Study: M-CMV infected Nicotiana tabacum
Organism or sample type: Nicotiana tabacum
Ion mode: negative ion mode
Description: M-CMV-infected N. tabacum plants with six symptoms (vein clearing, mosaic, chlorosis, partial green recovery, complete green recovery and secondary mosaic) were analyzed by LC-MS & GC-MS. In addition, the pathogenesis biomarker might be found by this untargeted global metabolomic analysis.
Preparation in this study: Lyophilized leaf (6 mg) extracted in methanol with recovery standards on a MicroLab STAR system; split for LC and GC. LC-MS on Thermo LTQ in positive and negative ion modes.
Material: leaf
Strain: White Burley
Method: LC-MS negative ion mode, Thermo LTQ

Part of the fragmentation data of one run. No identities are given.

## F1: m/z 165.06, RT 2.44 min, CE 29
strong (>30%): 146.93
medium (5-30%): 78.70 101.88 120.95 132.92 136.97 147.92 148.88 149.96 164.96

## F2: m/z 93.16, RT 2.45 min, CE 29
strong (>30%): 92.69
weak (<5%): 92.04

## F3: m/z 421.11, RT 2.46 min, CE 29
strong (>30%): 277.08

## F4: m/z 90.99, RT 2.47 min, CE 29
strong (>30%): 90.75
weak (<5%): 59.99 60.96 88.95

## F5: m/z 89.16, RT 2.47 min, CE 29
strong (>30%): 88.83
medium (5-30%): 87.80

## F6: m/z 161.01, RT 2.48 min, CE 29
strong (>30%): 100.80 112.70 116.85 130.83 132.77
medium (5-30%): 72.77 88.85 96.68 143.00 160.86

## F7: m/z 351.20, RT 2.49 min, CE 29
strong (>30%): 249.05
medium (5-30%): 112.77 231.04 250.08 333.04
weak (<5%): 334.02

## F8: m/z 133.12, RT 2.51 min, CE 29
strong (>30%): 132.89
weak (<5%): 88.78 114.86

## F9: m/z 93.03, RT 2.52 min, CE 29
strong (>30%): 92.77
weak (<5%): 60.91

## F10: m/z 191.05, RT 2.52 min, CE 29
strong (>30%): 175.92
medium (5-30%): 176.96 190.98

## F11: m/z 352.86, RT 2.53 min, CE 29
strong (>30%): 190.97

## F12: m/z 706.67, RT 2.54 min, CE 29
strong (>30%): 351.33 513.23 545.10 689.29
medium (5-30%): 450.62 511.21 514.22 619.20 621.06 675.34

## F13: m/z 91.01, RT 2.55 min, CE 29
strong (>30%): 90.81
weak (<5%): 72.99 76.92 88.94

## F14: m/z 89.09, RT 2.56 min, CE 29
strong (>30%): 88.70
medium (5-30%): 87.78

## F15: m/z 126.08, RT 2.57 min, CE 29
strong (>30%): 125.92
medium (5-30%): 124.84

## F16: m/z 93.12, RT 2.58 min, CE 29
strong (>30%): 89.90

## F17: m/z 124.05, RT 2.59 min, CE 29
strong (>30%): 61.68 79.52 123.93
medium (5-30%): 78.65 92.69 103.91 104.95 105.95
weak (<5%): 59.86 91.91

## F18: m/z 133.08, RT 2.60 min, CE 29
strong (>30%): 132.93
weak (<5%): 88.92 114.08 114.86

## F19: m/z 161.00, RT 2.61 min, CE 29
strong (>30%): 100.62 112.81 116.74 130.77 132.83
medium (5-30%): 72.80 88.86 96.78 142.98 160.92

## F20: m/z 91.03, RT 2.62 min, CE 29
strong (>30%): 90.74
weak (<5%): 71.93

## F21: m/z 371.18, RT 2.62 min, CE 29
strong (>30%): 249.07
medium (5-30%): 250.08
weak (<5%): 230.91 353.04

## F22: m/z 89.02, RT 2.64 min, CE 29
strong (>30%): 88.77
medium (5-30%): 87.87

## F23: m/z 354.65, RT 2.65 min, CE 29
strong (>30%): 178.97 191.00 309.41 310.38 311.10 319.28 335.98 337.28
medium (5-30%): 192.04 293.07

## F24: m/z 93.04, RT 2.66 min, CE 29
strong (>30%): 92.78
weak (<5%): 58.91 59.93 61.93

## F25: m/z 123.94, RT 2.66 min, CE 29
strong (>30%): 61.78 79.75 104.92 123.77
medium (5-30%): 59.99 61.05 79.00 91.80 103.88 106.02

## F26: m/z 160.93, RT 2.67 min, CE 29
strong (>30%): 100.92 112.82 116.86 130.83 132.85 142.97
medium (5-30%): 72.90 88.80 98.89 160.99

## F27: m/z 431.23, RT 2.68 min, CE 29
strong (>30%): 269.00
medium (5-30%): 160.88 221.00 270.08 323.00
weak (<5%): 263.12

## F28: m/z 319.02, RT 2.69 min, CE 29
strong (>30%): 137.99 181.91 183.95
medium (5-30%): 183.20 257.18 275.08 301.14

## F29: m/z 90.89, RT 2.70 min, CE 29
strong (>30%): 90.77
weak (<5%): 59.91 61.00 73.00 88.88

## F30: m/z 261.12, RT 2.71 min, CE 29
strong (>30%): 124.86 186.89
medium (5-30%): 168.92

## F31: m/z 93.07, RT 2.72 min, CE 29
strong (>30%): 92.75
weak (<5%): 61.88

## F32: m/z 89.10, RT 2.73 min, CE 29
strong (>30%): 88.83
medium (5-30%): 87.92

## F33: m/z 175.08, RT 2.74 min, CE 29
strong (>30%): 74.73 174.87
medium (5-30%): 56.74 128.98
weak (<5%): 72.85 130.79

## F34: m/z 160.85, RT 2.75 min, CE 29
strong (>30%): 100.87 116.71 130.90 132.82
medium (5-30%): 72.82 88.76 112.71 114.82 142.87 160.99

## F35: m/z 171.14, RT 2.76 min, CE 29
strong (>30%): 171.00
medium (5-30%): 124.89 126.94 152.97 154.03
weak (<5%): 123.95 128.04 151.96

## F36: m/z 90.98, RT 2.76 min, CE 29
strong (>30%): 90.73
medium (5-30%): 89.88

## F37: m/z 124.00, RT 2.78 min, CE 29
strong (>30%): 61.75 79.67 104.94 123.94
medium (5-30%): 59.89 78.94 91.82 103.75
weak (<5%): 90.77 94.89

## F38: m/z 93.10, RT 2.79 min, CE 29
strong (>30%): 92.75
weak (<5%): 60.94 72.90 73.90 74.92 76.94

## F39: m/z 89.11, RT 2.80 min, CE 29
strong (>30%): 88.76
weak (<5%): 70.88

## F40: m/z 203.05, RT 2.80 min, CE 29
strong (>30%): 171.03

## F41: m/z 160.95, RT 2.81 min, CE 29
strong (>30%): 100.80 116.66 130.81 132.71
medium (5-30%): 72.72 88.73 96.89 112.79 142.78 160.84

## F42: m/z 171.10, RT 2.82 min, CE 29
strong (>30%): 171.03
medium (5-30%): 127.06 152.93
weak (<5%): 124.82 152.03 153.88

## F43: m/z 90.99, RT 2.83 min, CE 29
strong (>30%): 90.66
medium (5-30%): 89.77

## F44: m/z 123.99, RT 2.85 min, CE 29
strong (>30%): 61.74 79.61 104.89 123.91
medium (5-30%): 59.71 90.92 91.87 92.85 103.80 105.84

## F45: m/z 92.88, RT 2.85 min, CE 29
strong (>30%): 92.77
weak (<5%): 61.93 63.92 72.90 90.90

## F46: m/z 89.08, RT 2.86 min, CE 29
strong (>30%): 88.78
weak (<5%): 75.98

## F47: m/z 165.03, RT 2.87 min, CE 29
strong (>30%): 146.93
medium (5-30%): 59.75 101.89 120.94 132.92 135.98 136.89 147.98 148.93 164.93

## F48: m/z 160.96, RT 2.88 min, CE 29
strong (>30%): 100.85 112.85 116.70 130.88 133.02 160.91
medium (5-30%): 72.84 88.83 96.90 142.90

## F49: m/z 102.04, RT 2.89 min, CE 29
strong (>30%): 101.82
weak (<5%): 56.90 72.75 82.89

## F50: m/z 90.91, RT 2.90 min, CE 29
strong (>30%): 90.69
weak (<5%): 61.01 71.94

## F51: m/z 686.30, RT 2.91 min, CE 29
strong (>30%): 654.35
medium (5-30%): 610.36 655.34

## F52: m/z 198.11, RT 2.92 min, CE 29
strong (>30%): 180.78
weak (<5%): 197.95

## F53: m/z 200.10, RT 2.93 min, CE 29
strong (>30%): 182.93
medium (5-30%): 181.98

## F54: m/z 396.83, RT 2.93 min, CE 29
strong (>30%): 197.89

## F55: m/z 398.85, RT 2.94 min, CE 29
strong (>30%): 197.92 198.83
medium (5-30%): 199.92

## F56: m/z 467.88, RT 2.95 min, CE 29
strong (>30%): 197.88
medium (5-30%): 180.91

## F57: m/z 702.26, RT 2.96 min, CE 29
strong (>30%): 519.24 626.30 670.29 684.33
medium (5-30%): 487.23 627.31 640.35 658.28 671.38 685.33

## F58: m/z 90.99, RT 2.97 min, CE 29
strong (>30%): 90.88
weak (<5%): 88.90

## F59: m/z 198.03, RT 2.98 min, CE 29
strong (>30%): 180.85
medium (5-30%): 181.78

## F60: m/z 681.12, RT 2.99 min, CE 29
strong (>30%): 518.96
medium (5-30%): 357.21

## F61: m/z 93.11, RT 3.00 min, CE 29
strong (>30%): 92.73
medium (5-30%): 92.11

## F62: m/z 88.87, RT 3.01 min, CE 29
strong (>30%): 88.78
medium (5-30%): 87.75

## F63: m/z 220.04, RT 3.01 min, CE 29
strong (>30%): 201.95
medium (5-30%): 202.88

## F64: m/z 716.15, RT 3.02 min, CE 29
strong (>30%): 684.29
weak (<5%): 608.40

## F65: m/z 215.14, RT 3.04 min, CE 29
strong (>30%): 197.05
medium (5-30%): 198.02
weak (<5%): 127.97

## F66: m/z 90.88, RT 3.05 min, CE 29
strong (>30%): 90.82
weak (<5%): 58.92 59.98 60.96 76.10

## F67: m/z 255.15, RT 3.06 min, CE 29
strong (>30%): 167.85 211.10 212.11 240.02 255.09
medium (5-30%): 170.94 235.95 237.09 238.10 241.04

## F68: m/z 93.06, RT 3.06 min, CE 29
strong (>30%): 92.78
weak (<5%): 64.90 76.92

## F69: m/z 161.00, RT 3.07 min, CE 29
strong (>30%): 100.94 112.82 116.77 130.93 132.95
medium (5-30%): 58.74 72.76 96.81 142.85 161.06

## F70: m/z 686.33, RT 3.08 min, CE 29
strong (>30%): 654.34
medium (5-30%): 655.31
weak (<5%): 610.29

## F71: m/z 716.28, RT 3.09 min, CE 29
strong (>30%): 684.27 685.32
medium (5-30%): 608.27 609.28 640.25 641.42 652.31

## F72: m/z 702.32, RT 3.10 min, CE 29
strong (>30%): 487.25 626.29 670.31 684.27
medium (5-30%): 488.19 519.26 520.29 627.31 671.35 685.27

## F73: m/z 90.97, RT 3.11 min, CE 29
strong (>30%): 90.76
weak (<5%): 59.06 88.93

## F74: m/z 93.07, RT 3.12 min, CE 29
strong (>30%): 92.71
weak (<5%): 91.97

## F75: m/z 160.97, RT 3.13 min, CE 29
strong (>30%): 100.88 112.67 116.79 130.86 132.91
medium (5-30%): 72.84 88.85 96.71 142.94 160.84

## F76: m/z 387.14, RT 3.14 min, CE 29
strong (>30%): 160.88 178.88 207.06 224.93
medium (5-30%): 142.93 158.90 368.87
weak (<5%): 112.97 189.10 328.91

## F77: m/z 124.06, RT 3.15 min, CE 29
strong (>30%): 61.71 79.27 79.93 104.78 123.87
medium (5-30%): 59.75 91.78 92.93 103.82 106.00

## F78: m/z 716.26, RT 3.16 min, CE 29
strong (>30%): 684.38 685.35
medium (5-30%): 517.21 640.29 698.38
weak (<5%): 641.46

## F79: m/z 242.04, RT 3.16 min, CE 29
strong (>30%): 224.86
medium (5-30%): 225.86

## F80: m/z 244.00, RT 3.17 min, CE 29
strong (>30%): 226.88
medium (5-30%): 225.95 227.91

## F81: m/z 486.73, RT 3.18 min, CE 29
strong (>30%): 242.01 243.90
medium (5-30%): 243.19
weak (<5%): 224.93 227.01

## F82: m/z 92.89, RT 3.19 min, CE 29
strong (>30%): 92.71
medium (5-30%): 91.78

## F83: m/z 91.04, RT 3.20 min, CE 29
strong (>30%): 90.69
weak (<5%): 58.89 76.88

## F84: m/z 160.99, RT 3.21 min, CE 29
strong (>30%): 72.79 88.83 100.84 112.87 116.77 130.88 132.82 142.85 160.90
medium (5-30%): 96.71

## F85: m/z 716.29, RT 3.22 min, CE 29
strong (>30%): 684.30 685.32
medium (5-30%): 517.13 640.36 698.38

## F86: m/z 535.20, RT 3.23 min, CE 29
strong (>30%): 503.27
medium (5-30%): 504.24 517.30

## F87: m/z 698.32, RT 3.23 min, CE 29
strong (>30%): 666.34
medium (5-30%): 667.32

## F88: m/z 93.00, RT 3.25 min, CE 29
strong (>30%): 92.78
medium (5-30%): 92.02

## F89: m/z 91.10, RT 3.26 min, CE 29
strong (>30%): 90.86
weak (<5%): 58.91 72.92 89.05

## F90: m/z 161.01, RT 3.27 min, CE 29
strong (>30%): 72.80 88.78 100.77 112.88 116.65 130.90 132.86 142.87
medium (5-30%): 114.83 160.97

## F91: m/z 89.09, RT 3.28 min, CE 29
strong (>30%): 88.79
medium (5-30%): 87.81

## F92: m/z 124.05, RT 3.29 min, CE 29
strong (>30%): 61.71 79.68 104.93 123.84
medium (5-30%): 79.06 91.83 92.97 96.82 103.86 105.94

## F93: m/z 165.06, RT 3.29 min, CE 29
strong (>30%): 136.91 146.74
medium (5-30%): 73.84 74.86 100.84 101.83 120.93 132.84 148.87 164.81

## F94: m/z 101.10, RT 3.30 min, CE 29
strong (>30%): 100.79
weak (<5%): 54.89 72.80 81.87

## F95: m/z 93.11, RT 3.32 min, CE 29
strong (>30%): 92.78
weak (<5%): 73.88

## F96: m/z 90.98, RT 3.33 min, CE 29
strong (>30%): 90.88
medium (5-30%): 89.86

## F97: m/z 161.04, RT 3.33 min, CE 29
strong (>30%): 72.86 96.77 100.93 112.79 116.88 130.97 133.01
medium (5-30%): 88.84 142.79 160.94

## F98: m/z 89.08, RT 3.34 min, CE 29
strong (>30%): 88.74
medium (5-30%): 87.87

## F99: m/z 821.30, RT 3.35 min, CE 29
strong (>30%): 698.24
weak (<5%): 666.38 789.34

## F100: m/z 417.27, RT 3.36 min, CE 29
strong (>30%): 173.03 186.99 247.07 261.03
medium (5-30%): 125.03 174.06 188.10 248.09 262.21

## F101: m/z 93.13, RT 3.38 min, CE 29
strong (>30%): 59.96

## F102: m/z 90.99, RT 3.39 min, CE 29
strong (>30%): 90.84
weak (<5%): 59.90 71.88

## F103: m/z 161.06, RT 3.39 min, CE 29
strong (>30%): 72.81 100.75 112.86 116.71 130.89 132.73 142.90 160.77
medium (5-30%): 88.87 96.82

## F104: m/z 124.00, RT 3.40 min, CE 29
strong (>30%): 61.83 79.72 104.79 123.84
medium (5-30%): 61.17 78.91 90.84 92.97 103.82 105.90

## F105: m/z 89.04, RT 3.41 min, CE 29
strong (>30%): 88.78
weak (<5%): 83.09

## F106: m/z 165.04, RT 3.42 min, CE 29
strong (>30%): 136.90 146.88
medium (5-30%): 73.63 74.82 101.84 120.79 132.94 135.66 148.92 164.95

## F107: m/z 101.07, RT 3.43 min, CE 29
strong (>30%): 100.85
weak (<5%): 72.81 81.87

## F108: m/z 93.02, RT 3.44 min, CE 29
strong (>30%): 92.63
weak (<5%): 61.89

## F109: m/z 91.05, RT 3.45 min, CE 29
strong (>30%): 90.67
weak (<5%): 58.93 70.92 89.03

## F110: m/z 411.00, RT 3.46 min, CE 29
strong (>30%): 160.93 220.89
medium (5-30%): 142.95 148.76 189.08 203.07 393.30

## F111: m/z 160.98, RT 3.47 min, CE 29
strong (>30%): 72.77 100.81 112.76 116.65 130.86 132.75 142.85 160.94
medium (5-30%): 58.79 88.68

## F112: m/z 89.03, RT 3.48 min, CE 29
strong (>30%): 88.84
weak (<5%): 70.85

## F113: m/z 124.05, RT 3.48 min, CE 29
strong (>30%): 61.68 79.58 104.96 123.90
medium (5-30%): 59.77 91.84 92.84 103.88 105.88
weak (<5%): 90.80

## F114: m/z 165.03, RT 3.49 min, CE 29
strong (>30%): 136.87 146.98
medium (5-30%): 73.71 74.88 101.73 120.82 132.90 136.05 148.89 164.88

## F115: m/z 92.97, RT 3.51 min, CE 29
strong (>30%): 92.75
weak (<5%): 73.92

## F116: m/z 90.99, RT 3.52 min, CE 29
strong (>30%): 90.71
weak (<5%): 62.92

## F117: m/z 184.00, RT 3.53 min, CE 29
strong (>30%): 88.72 120.81 138.87 146.03 165.01 165.86
medium (5-30%): 89.74 139.83 140.93 154.97

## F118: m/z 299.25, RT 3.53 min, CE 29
strong (>30%): 183.00 200.98 263.08 281.12
medium (5-30%): 142.91 148.97 165.03 180.97 211.02 219.11
